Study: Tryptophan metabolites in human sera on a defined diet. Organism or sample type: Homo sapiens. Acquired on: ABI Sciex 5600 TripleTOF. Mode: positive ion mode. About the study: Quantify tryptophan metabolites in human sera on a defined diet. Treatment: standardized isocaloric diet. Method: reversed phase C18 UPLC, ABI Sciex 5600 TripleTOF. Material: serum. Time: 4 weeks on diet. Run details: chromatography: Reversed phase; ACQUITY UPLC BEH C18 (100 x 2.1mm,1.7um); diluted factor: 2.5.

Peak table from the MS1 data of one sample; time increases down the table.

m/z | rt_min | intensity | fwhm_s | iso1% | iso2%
168.119 | 3.03 | 1.9e2 | 18 | - | -
303.923 | 3.03 | 1.7e2 | 21 | - | -
196.119 | 3.03 | 1.7e2 | 14 | - | -
111.973 | 3.03 | 1.4e2 | 64 | - | -
180.084 | 3.03 | 1.2e2 | 53 | - | -
156.118 | 3.03 | 1.1e2 | 21 | - | -
121.112 | 3.03 | 1.1e2 | 16 | - | -
225.987 | 3.03 | 1.0e2 | 44 | - | -
191.130 | 3.03 | 8.9e1 | 14 | - | -
227.105 | 3.07 | 1.1e3 | 7 | - | -
221.118 | 3.07 | 1.1e3 | 14 | - | -
160.111 | 3.07 | 1.0e3 | 9 | 7 | -
117.068 | 3.07 | 1.0e3 | 11 | - | -
115.064 | 3.07 | 4.9e2 | 11 | - | -
91.061 | 3.07 | 3.5e2 | 21 | - | -
186.133 | 3.07 | 1.3e2 | 30 | - | -
190.129 | 3.07 | 8.4e1 | 34 | - | -
225.100 | 3.11 | 1.2e3 | 9 | - | -
302.046 | 3.11 | 6.5e2 | 9 | - | -
149.074 | 3.11 | 5.7e2 | 18 | - | -
195.143 | 3.11 | 5.5e2 | 12 | - | -
121.076 | 3.11 | 3.3e2 | 18 | - | -
113.070 | 3.11 | 3.0e2 | 9 | - | -
274.124 | 3.11 | 2.6e2 | 12 | - | -
208.155 | 3.11 | 2.0e2 | 16 | - | -
116.983 | 3.11 | 1.3e2 | 21 | - | -
245.883 | 3.11 | 1.1e2 | 21 | - | -
154.983 | 3.11 | 8.7e1 | 23 | - | -
201.032 | 3.11 | 8.6e1 | 39 | - | -
211.169 | 3.11 | 8.3e1 | 18 | - | -
202.129 | 3.15 | 1.2e2 | 25 | - | -
70.996 | 3.15 | 8.5e1 | 18 | - | -
218.012 | 3.18 | 6.3e2 | 12 | - | -
220.206 | 3.18 | 2.9e2 | 48 | - | -
166.103 | 3.18 | 2.5e2 | 18 | - | -
381.328 | 3.18 | 1.6e2 | 16 | - | -
239.264 | 3.18 | 1.5e2 | 21 | - | -
165.109 | 3.18 | 8.4e1 | 28 | - | -
104.080 | 3.18 | 7.6e1 | 32 | - | -
187.114 | 3.22 | 3.0e2 | 11 | - | -
142.100 | 3.22 | 2.2e2 | 11 | - | -
256.033 | 3.22 | 1.3e2 | 14 | - | -
116.081 | 3.22 | 1.2e2 | 25 | - | -
234.972 | 3.22 | 9.0e1 | 18 | - | -
391.336 | 3.26 | 6.2e2 | 18 | - | -
173.098 | 3.26 | 5.7e2 | 9 | - | -
109.074 | 3.26 | 5.6e2 | 14 | - | -
167.088 | 3.26 | 5.6e2 | 21 | - | -
111.054 | 3.26 | 4.6e2 | 11 | - | -
121.039 | 3.26 | 4.2e2 | 7 | - | -
156.086 | 3.26 | 3.5e2 | 14 | - | -
129.082 | 3.26 | 3.4e2 | 41 | - | -
197.938 | 3.26 | 3.1e2 | 23 | - | -
313.181 | 3.26 | 3.0e2 | 41 | - | -
81.076 | 3.26 | 2.7e2 | 7 | - | -
270.312 | 3.26 | 2.3e2 | 21 | - | -
110.070 | 3.26 | 2.3e2 | 32 | - | -
93.078 | 3.26 | 1.9e2 | 9 | - | -
158.099 | 3.26 | 1.8e2 | 76 | - | -
385.358 | 3.26 | 1.8e2 | 25 | - | -
129.067 | 3.26 | 1.8e2 | 30 | - | -
85.107 | 3.26 | 1.5e2 | 21 | - | -
158.170 | 3.26 | 1.5e2 | 11 | - | -
230.128 | 3.26 | 1.5e2 | 28 | - | -
189.030 | 3.26 | 1.4e2 | 41 | - | -
102.962 | 3.26 | 1.2e2 | 28 | - | -
184.117 | 3.26 | 1.1e2 | 18 | - | -
327.120 | 3.26 | 1.1e2 | 18 | - | -
125.998 | 3.26 | 1.1e2 | 14 | - | -
133.961 | 3.26 | 1.1e2 | 21 | - | -
111.018 | 3.26 | 1.0e2 | 21 | - | -
185.946 | 3.26 | 1.0e2 | 30 | - | -
143.948 | 3.26 | 9.7e1 | 23 | - | -
113.143 | 3.26 | 9.4e1 | 21 | - | -
140.979 | 3.26 | 9.2e1 | 18 | - | -
164.089 | 3.26 | 8.5e1 | 16 | - | -
122.092 | 3.26 | 7.7e1 | 46 | - | -
141.106 | 3.30 | 3.2e2 | 16 | - | -
197.150 | 3.30 | 3.1e2 | 14 | - | -
144.080 | 3.30 | 1.0e2 | 46 | - | -
234.889 | 3.30 | 7.0e1 | 25 | - | -
202.974 | 3.34 | 1.6e2 | 32 | - | -
316.214 | 3.34 | 1.1e2 | 28 | - | -
250.988 | 3.34 | 1.0e2 | 25 | - | -
114.067 | 3.34 | 1.0e2 | 46 | - | -
113.071 | 3.34 | 7.9e1 | 14 | - | -
139.089 | 3.38 | 4.2e2 | 9 | - | -
157.101 | 3.38 | 2.4e2 | 14 | - | -
177.967 | 3.41 | 5.6e2 | 12 | - | -
465.507 | 3.41 | 5.5e2 | 12 | - | -
341.136 | 3.41 | 3.6e2 | 14 | - | -
270.922 | 3.41 | 3.1e2 | 18 | - | -
193.942 | 3.41 | 2.7e2 | 14 | - | -
235.198 | 3.41 | 2.6e2 | 18 | - | -
141.083 | 3.41 | 2.3e2 | 14 | - | -
212.998 | 3.41 | 2.2e2 | 23 | - | -
227.964 | 3.41 | 2.1e2 | 9 | - | -
351.348 | 3.41 | 2.1e2 | 14 | - | -
268.997 | 3.41 | 1.7e2 | 16 | - | -
171.098 | 3.41 | 1.7e2 | 44 | - | -
170.099 | 3.41 | 1.6e2 | 41 | - | -
354.015 | 3.41 | 1.5e2 | 14 | - | -
368.355 | 3.41 | 1.5e2 | 16 | - | -
160.115 | 3.41 | 1.3e2 | 18 | - | -
322.909 | 3.41 | 1.3e2 | 23 | - | -
132.978 | 3.41 | 1.3e2 | 32 | - | -
111.090 | 3.41 | 1.2e2 | 18 | - | -
133.041 | 3.41 | 1.2e2 | 14 | - | -
175.134 | 3.41 | 1.1e2 | 55 | - | -
372.149 | 3.41 | 1.1e2 | 48 | - | -
191.900 | 3.41 | 1.1e2 | 12 | - | -
178.140 | 3.41 | 9.0e1 | 28 | - | -
196.938 | 3.41 | 8.5e1 | 11 | - | -
192.946 | 3.41 | 8.5e1 | 9 | - | -
115.062 | 3.41 | 8.4e1 | 28 | - | -
135.093 | 3.41 | 8.0e1 | 21 | - | -
123.128 | 3.41 | 7.7e1 | 53 | - | -
158.133 | 3.45 | 3.3e2 | 11 | - | -
136.935 | 3.45 | 2.9e2 | 16 | - | -
101.069 | 3.45 | 1.7e2 | 14 | - | -
216.113 | 3.45 | 1.6e2 | 16 | - | -
221.141 | 3.45 | 1.4e2 | 12 | - | -
161.988 | 3.45 | 1.3e2 | 39 | - | -
135.057 | 3.45 | 8.1e1 | 51 | - | -
126.973 | 3.49 | 3.8e2 | 21 | - | -
112.086 | 3.49 | 3.5e2 | 12 | - | -
156.117 | 3.49 | 3.4e2 | 12 | - | -
371.361 | 3.49 | 2.2e2 | 9 | - | -
290.917 | 3.49 | 2.0e2 | 11 | - | -
169.114 | 3.49 | 1.9e2 | 18 | - | -
297.293 | 3.49 | 1.8e2 | 25 | - | -
255.264 | 3.49 | 1.5e2 | 21 | - | -
223.088 | 3.49 | 1.4e2 | 16 | - | -
392.337 | 3.49 | 1.3e2 | 18 | - | -
119.968 | 3.49 | 1.3e2 | 12 | - | -
201.979 | 3.49 | 1.3e2 | 92 | - | -
172.012 | 3.49 | 1.1e2 | 30 | - | -
211.133 | 3.49 | 1.0e2 | 23 | - | -
139.015 | 3.49 | 9.4e1 | 23 | - | -
146.949 | 3.49 | 9.2e1 | 18 | - | -
172.151 | 3.49 | 8.8e1 | 46 | - | -
327.893 | 3.49 | 8.3e1 | 16 | - | -
109.038 | 3.49 | 7.7e1 | 53 | - | -
177.076 | 3.49 | 7.3e1 | 23 | - | -
183.096 | 3.53 | 8.4e2 | 9 | - | -
115.086 | 3.53 | 2.7e2 | 23 | - | -
125.071 | 3.53 | 2.0e2 | 11 | - | -
179.004 | 3.57 | 8.0e1 | 14 | - | -
203.076 | 3.61 | 4.4e2 | 23 | - | -
120.055 | 3.61 | 2.2e2 | 9 | - | -
180.121 | 3.64 | 1.1e2 | 25 | - | -
144.974 | 3.64 | 8.7e1 | 46 | - | -
150.143 | 3.64 | 6.9e1 | 37 | - | -
121.040 | 3.68 | 7.1e2 | 9 | - | -
100.084 | 3.68 | 3.6e2 | 11 | - | -
197.148 | 3.68 | 1.4e2 | 23 | - | -
155.018 | 3.68 | 1.3e2 | 80 | - | -
218.132 | 3.68 | 9.8e1 | 32 | - | -
72.086 | 3.68 | 9.6e1 | 94 | - | -
153.143 | 3.68 | 9.0e1 | 64 | - | -
135.130 | 3.68 | 8.3e1 | 18 | - | -
85.035 | 3.68 | 6.9e1 | 57 | - | -
186.078 | 3.72 | 8.6e2 | 94 | - | -
128.963 | 3.72 | 6.3e2 | 51 | - | -
208.967 | 3.72 | 5.8e2 | 37 | 17 | -
218.013 | 3.72 | 5.3e2 | 7 | - | -
335.168 | 3.72 | 4.2e2 | 14 | - | -
187.081 | 3.72 | 2.8e2 | 23 | - | -
153.070 | 3.72 | 2.3e2 | 11 | - | -
138.992 | 3.72 | 2.0e2 | 14 | - | -
358.246 | 3.72 | 1.8e2 | 21 | - | -
154.102 | 3.72 | 1.7e2 | 57 | - | -
101.949 | 3.72 | 1.5e2 | 9 | - | -
355.149 | 3.72 | 1.5e2 | 30 | - | -
103.965 | 3.72 | 1.4e2 | 80 | - | -
141.069 | 3.72 | 1.3e2 | 11 | - | -
253.209 | 3.72 | 1.1e2 | 14 | - | -
125.997 | 3.72 | 9.2e1 | 18 | - | -
239.176 | 3.76 | 1.0e3 | 16 | - | -
284.241 | 3.76 | 7.7e2 | 18 | - | -
147.058 | 3.76 | 7.7e2 | 12 | - | -
166.104 | 3.76 | 5.5e2 | 9 | - | -
55.937 | 3.76 | 4.7e2 | 83 | - | -
61.044 | 3.76 | 4.0e2 | 41 | - | -
107.059 | 3.76 | 3.1e2 | 11 | - | -
132.115 | 3.76 | 2.1e2 | 9 | - | -
95.056 | 3.76 | 1.6e2 | 16 | - | -
188.113 | 3.76 | 1.3e2 | 9 | - | -
96.053 | 3.76 | 1.0e2 | 92 | - | -
56.053 | 3.76 | 9.4e1 | 69 | - | -
123.067 | 3.80 | 5.0e2 | 25 | - | -
241.911 | 3.80 | 3.5e2 | 9 | - | -
367.347 | 3.80 | 2.4e2 | 11 | - | -
135.959 | 3.80 | 2.3e2 | 67 | - | -
86.067 | 3.80 | 2.1e2 | 18 | - | -
230.973 | 3.80 | 1.9e2 | 16 | - | -
99.052 | 3.80 | 1.6e2 | 18 | - | -
185.113 | 3.80 | 1.4e2 | 18 | - | -
108.054 | 3.80 | 1.3e2 | 46 | - | -
81.038 | 3.80 | 8.9e1 | 18 | - | -
132.976 | 3.84 | 1.0e2 | 51 | - | -
210.100 | 3.84 | 8.2e1 | 11 | - | -
239.117 | 3.87 | 1.1e3 | 14 | - | -
195.124 | 3.87 | 9.7e2 | 11 | - | -
181.105 | 3.87 | 8.5e2 | 14 | - | -
275.921 | 3.87 | 4.6e2 | 32 | - | -
236.969 | 3.87 | 4.4e2 | 69 | - | -
220.137 | 3.87 | 4.2e2 | 21 | - | -
135.093 | 3.87 | 4.1e2 | 9 | - | -
149.107 | 3.87 | 3.6e2 | 21 | - | -
128.982 | 3.87 | 3.4e2 | 21 | - | -
163.092 | 3.87 | 3.4e2 | 18 | - | -
225.283 | 3.87 | 3.1e2 | 18 | - | -
302.082 | 3.87 | 2.8e2 | 11 | - | -
155.098 | 3.87 | 2.6e2 | 76 | - | -
110.971 | 3.87 | 2.5e2 | 23 | - | -
193.143 | 3.87 | 2.2e2 | 60 | - | -
185.005 | 3.87 | 2.1e2 | 18 | - | -
213.946 | 3.87 | 2.1e2 | 16 | - | -
217.886 | 3.87 | 1.8e2 | 53 | - | -
229.146 | 3.87 | 1.8e2 | 21 | - | -
234.118 | 3.87 | 1.7e2 | 55 | - | -
232.933 | 3.87 | 1.7e2 | 18 | - | -
227.966 | 3.87 | 1.6e2 | 34 | - | -
129.984 | 3.87 | 1.6e2 | 48 | - | -
141.083 | 3.87 | 1.3e2 | 34 | - | -
195.971 | 3.87 | 1.2e2 | 87 | - | -
139.053 | 3.87 | 1.2e2 | 51 | - | -
167.124 | 3.87 | 9.7e1 | 14 | - | -
139.090 | 3.91 | 4.4e2 | 9 | - | -
270.920 | 3.91 | 1.6e2 | 21 | - | -
98.069 | 3.91 | 9.4e1 | 78 | - | -
165.110 | 3.91 | 7.7e1 | 34 | - | -
75.050 | 3.91 | 7.0e1 | 78 | - | -
138.069 | 3.95 | 2.2e2 | 11 | - | -
158.134 | 3.99 | 3.5e2 | 25 | - | -
146.075 | 3.99 | 3.3e2 | 12 | - | -
309.878 | 3.99 | 2.2e2 | 28 | - | -
191.956 | 3.99 | 1.3e2 | 51 | - | -
74.065 | 3.99 | 8.2e1 | 94 | - | -
140.107 | 4.03 | 5.1e2 | 46 | - | -
465.506 | 4.03 | 5.1e2 | 21 | - | -
268.998 | 4.03 | 4.6e2 | 9 | - | -
354.368 | 4.03 | 3.5e2 | 18 | - | -
101.973 | 4.03 | 3.3e2 | 32 | - | -
464.499 | 4.03 | 2.8e2 | 23 | - | -
90.954 | 4.03 | 2.4e2 | 46 | - | -
126.068 | 4.03 | 2.2e2 | 41 | - | -
288.935 | 4.03 | 1.9e2 | 25 | - | -
90.515 | 4.03 | 1.9e2 | 37 | - | -
130.098 | 4.03 | 1.8e2 | 44 | - | -
145.064 | 4.03 | 1.8e2 | 48 | - | -
211.951 | 4.03 | 1.7e2 | 14 | - | -
131.130 | 4.03 | 1.6e2 | 12 | - | -
138.001 | 4.03 | 1.5e2 | 62 | - | -
161.114 | 4.03 | 1.5e2 | 28 | - | -
322.910 | 4.03 | 1.3e2 | 14 | - | -
251.194 | 4.03 | 1.3e2 | 16 | - | -
281.085 | 4.03 | 1.2e2 | 28 | - | -
179.124 | 4.03 | 1.1e2 | 25 | - | -
149.073 | 4.03 | 1.0e2 | 21 | - | -
143.095 | 4.03 | 9.8e1 | 51 | - | -
154.982 | 4.07 | 9.5e1 | 108 | - | -
224.095 | 4.07 | 8.5e1 | 64 | - | -
223.091 | 4.07 | 7.3e1 | 25 | - | -
201.132 | 4.10 | 2.4e2 | 16 | - | -
148.949 | 4.10 | 1.9e2 | 18 | - | -
372.155 | 4.10 | 1.6e2 | 7 | - | -
185.111 | 4.10 | 1.5e2 | 28 | - | -
234.890 | 4.10 | 1.4e2 | 28 | - | -
143.949 | 4.10 | 1.3e2 | 44 | - | -
146.132 | 4.10 | 1.2e2 | 21 | - | -
200.151 | 4.10 | 1.1e2 | 28 | - | -
158.019 | 4.10 | 1.1e2 | 80 | - | -
115.063 | 4.10 | 9.8e1 | 28 | - | -
168.120 | 4.10 | 8.8e1 | 41 | - | -
97.073 | 4.10 | 8.0e1 | 37 | - | -
96.669 | 4.10 | 7.3e1 | 25 | - | -
136.075 | 4.14 | 5.0e2 | 103 | - | -
244.032 | 4.14 | 5.0e2 | 11 | - | -
95.093 | 4.14 | 3.8e2 | 14 | - | -
109.074 | 4.14 | 3.4e2 | 14 | - | -
111.054 | 4.14 | 2.4e2 | 12 | - | -
81.076 | 4.14 | 2.4e2 | 14 | - | -
105.079 | 4.14 | 2.2e2 | 16 | - | -
127.087 | 4.14 | 2.1e2 | 23 | - | -
358.246 | 4.14 | 1.8e2 | 16 | - | -
144.080 | 4.14 | 1.5e2 | 25 | - | -
392.340 | 4.14 | 1.3e2 | 23 | - | -
221.142 | 4.14 | 8.1e1 | 37 | - | -
215.112 | 4.14 | 7.8e1 | 25 | - | -
153.080 | 4.14 | 7.6e1 | 23 | - | -
171.166 | 4.18 | 7.8e2 | 11 | - | -
113.973 | 4.18 | 7.1e2 | 115 | - | -
114.982 | 4.18 | 5.9e2 | 23 | - | -
87.051 | 4.18 | 4.2e2 | 9 | - | -
197.104 | 4.18 | 3.7e2 | 21 | - | -
234.119 | 4.18 | 3.2e2 | 14 | - | -
115.050 | 4.18 | 3.1e2 | 9 | - | -
194.139 | 4.18 | 3.1e2 | 16 | - | -
174.102 | 4.18 | 3.0e2 | 7 | - | -
239.265 | 4.18 | 2.5e2 | 18 | - | -
107.960 | 4.18 | 2.2e2 | 87 | - | -
167.935 | 4.18 | 2.1e2 | 83 | - | -
132.015 | 4.18 | 1.8e2 | 16 | - | -
144.997 | 4.18 | 1.7e2 | 18 | - | -
253.207 | 4.18 | 1.6e2 | 21 | - | -
175.056 | 4.18 | 1.6e2 | 18 | - | -
118.133 | 4.18 | 1.5e2 | 39 | - | -
196.934 | 4.18 | 1.5e2 | 18 | - | -
181.951 | 4.18 | 1.4e2 | 18 | - | -
184.905 | 4.18 | 1.3e2 | 18 | - | -
116.985 | 4.18 | 1.3e2 | 18 | - | -
180.122 | 4.18 | 1.2e2 | 18 | - | -
140.086 | 4.18 | 1.1e2 | 14 | - | -
273.200 | 4.18 | 1.0e2 | 18 | - | -
146.947 | 4.18 | 1.0e2 | 48 | - | -
185.982 | 4.18 | 9.7e1 | 14 | - | -
218.128 | 4.18 | 9.3e1 | 23 | - | -
94.073 | 4.18 | 9.1e1 | 108 | - | -
124.051 | 4.18 | 8.3e1 | 62 | - | -
135.131 | 4.18 | 7.3e1 | 21 | - | -
227.165 | 4.18 | 7.1e1 | 14 | - | -
131.943 | 4.18 | 6.8e1 | 39 | - | -
143.973 | 4.22 | 5.7e2 | 30 | - | -
141.105 | 4.22 | 3.5e2 | 7 | - | -
55.011 | 4.22 | 3.1e2 | 41 | - | -
94.973 | 4.22 | 2.7e2 | 120 | - | -
124.097 | 4.22 | 2.6e2 | 25 | - | -
56.968 | 4.22 | 2.2e2 | 71 | - | -
162.015 | 4.22 | 1.1e2 | 48 | - | -
102.022 | 4.22 | 1.0e2 | 76 | - | -
165.074 | 4.22 | 7.8e1 | 21 | - | -
186.977 | 4.26 | 8.1e2 | 39 | - | -
219.199 | 4.26 | 4.9e2 | 53 | - | -
84.966 | 4.26 | 3.8e2 | 21 | - | -
258.916 | 4.26 | 3.7e2 | 16 | - | -
225.985 | 4.26 | 3.4e2 | 11 | - | -
202.130 | 4.26 | 3.1e2 | 14 | - | -
132.079 | 4.26 | 2.8e2 | 18 | - | -
113.117 | 4.26 | 2.7e2 | 14 | - | -
351.351 | 4.26 | 2.7e2 | 28 | - | -
113.044 | 4.26 | 2.5e2 | 18 | - | -
279.192 | 4.26 | 2.5e2 | 14 | - | -
115.950 | 4.26 | 2.5e2 | 11 | - | -
139.018 | 4.26 | 2.2e2 | 14 | - | -
181.116 | 4.26 | 2.2e2 | 21 | - | -
327.116 | 4.26 | 2.1e2 | 11 | - | -
157.100 | 4.26 | 1.6e2 | 7 | - | -
104.017 | 4.26 | 1.5e2 | 53 | - | -
84.952 | 4.26 | 1.4e2 | 48 | - | -
195.142 | 4.26 | 1.3e2 | 16 | - | -
268.134 | 4.26 | 1.3e2 | 18 | - | -
136.128 | 4.26 | 1.3e2 | 16 | - | -
257.277 | 4.26 | 1.3e2 | 18 | - | -
218.954 | 4.26 | 1.2e2 | 41 | - | -
158.171 | 4.26 | 1.0e2 | 126 | - | -
239.171 | 4.26 | 9.8e1 | 21 | - | -
104.964 | 4.26 | 8.1e1 | 25 | - | -
153.106 | 4.30 | 7.7e2 | 9 | - | -
211.118 | 4.30 | 4.6e2 | 9 | - | -
135.094 | 4.30 | 2.7e2 | 9 | - | -
73.950 | 4.30 | 2.5e2 | 57 | - | -
84.003 | 4.30 | 1.8e2 | 55 | - | -
171.123 | 4.30 | 1.7e2 | 21 | - | -
61.012 | 4.30 | 1.3e2 | 94 | - | -
53.847 | 4.30 | 9.0e1 | 110 | - | -
173.099 | 4.33 | 6.8e2 | 9 | - | -
305.194 | 4.33 | 5.5e2 | 11 | - | -
283.207 | 4.33 | 4.5e2 | 11 | - | -
328.274 | 4.33 | 4.4e2 | 7 | - | -
258.128 | 4.33 | 3.3e2 | 16 | - | -
288.144 | 4.33 | 1.7e2 | 16 | - | -
206.111 | 4.33 | 1.3e2 | 23 | - | -
108.090 | 4.33 | 1.3e2 | 23 | - | -
176.994 | 4.33 | 1.2e2 | 18 | - | -
184.982 | 4.33 | 8.0e1 | 28 | - | -
119.968 | 4.33 | 7.7e1 | 9 | - | -
139.088 | 4.37 | 9.4e2 | 9 | - | -
111.090 | 4.37 | 2.8e2 | 14 | - | -
174.132 | 4.37 | 2.5e2 | 16 | - | -
209.966 | 4.37 | 1.1e2 | 34 | - | -
218.131 | 4.37 | 8.5e1 | 23 | - | -
85.001 | 4.37 | 7.3e1 | 34 | - | -
236.967 | 4.41 | 5.6e2 | 30 | - | -
313.182 | 4.41 | 4.6e2 | 11 | - | -
160.979 | 4.41 | 3.2e2 | 14 | - | -
102.100 | 4.41 | 3.0e2 | 14 | - | -
172.995 | 4.41 | 2.6e2 | 14 | - | -
172.010 | 4.41 | 2.5e2 | 18 | - | -
132.114 | 4.41 | 2.1e2 | 23 | - | -
236.197 | 4.41 | 2.1e2 | 11 | - | -
355.115 | 4.41 | 2.0e2 | 30 | - | -
115.096 | 4.41 | 2.0e2 | 23 | - | -
230.129 | 4.41 | 2.0e2 | 14 | - | -
107.058 | 4.41 | 1.7e2 | 16 | - | -
209.105 | 4.41 | 1.7e2 | 21 | - | -
183.126 | 4.41 | 1.7e2 | 16 | - | -
201.031 | 4.41 | 1.6e2 | 12 | - | -
155.098 | 4.41 | 1.6e2 | 23 | - | -
